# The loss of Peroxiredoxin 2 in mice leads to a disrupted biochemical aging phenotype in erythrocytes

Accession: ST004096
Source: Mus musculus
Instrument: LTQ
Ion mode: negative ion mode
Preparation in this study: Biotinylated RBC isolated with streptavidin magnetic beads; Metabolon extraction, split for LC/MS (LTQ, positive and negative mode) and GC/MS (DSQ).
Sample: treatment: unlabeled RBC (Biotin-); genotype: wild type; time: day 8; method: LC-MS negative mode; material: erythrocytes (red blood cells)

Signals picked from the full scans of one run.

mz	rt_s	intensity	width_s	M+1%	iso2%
362.3	322	3.0e3	3	-	-
629.5	322	2.7e3	3	-	-
425.2	323	1.2e4	6	-	-
881.1	323	8.8e3	6	57	-
414.7	323	7.4e3	5	-	-
437.6	323	6.2e3	5	-	-
837.0	323	5.0e3	3	62	-
901.4	323	3.4e3	4	-	-
555.4	323	1.3e4	3	54	-
392.5	323	1.2e4	5	-	-
323.3	323	7.9e3	8	-	-
636.6	323	6.7e3	4	-	-
632.3	323	4.4e3	4	-	-
566.2	323	1.2e4	3	-	-
407.4	323	9.0e3	11	-	-
456.3	323	5.6e3	7	-	-
503.2	323	4.6e3	2	-	-
663.6	323	4.4e3	4	-	-
665.3	323	2.8e3	3	-	-
869.9	324	1.4e4	3	-	-
412.6	324	7.8e3	2	-	-
453.4	324	7.3e3	6	-	-
454.5	324	4.9e3	2	-	-
516.5	324	4.2e3	2	-	-
674.5	324	4.2e3	6	-	-
488.3	324	4.0e3	2	-	-
263.2	324	3.2e3	5	-	-
859.1	324	1.3e4	8	-	-
884.8	324	1.3e4	7	-	-
430.5	324	1.2e4	4	-	-
287.1	324	1.0e4	2	-	-
489.3	324	1.0e4	2	-	-
834.5	324	7.9e3	3	-	-
816.0	324	4.5e3	4	-	-
362.7	324	4.4e3	2	-	-
422.9	324	4.3e3	4	-	-
627.5	324	3.8e3	3	-	-
492.3	324	3.5e3	2	-	-
528.2	324	3.4e3	2	-	-
689.6	324	3.1e3	4	-	-
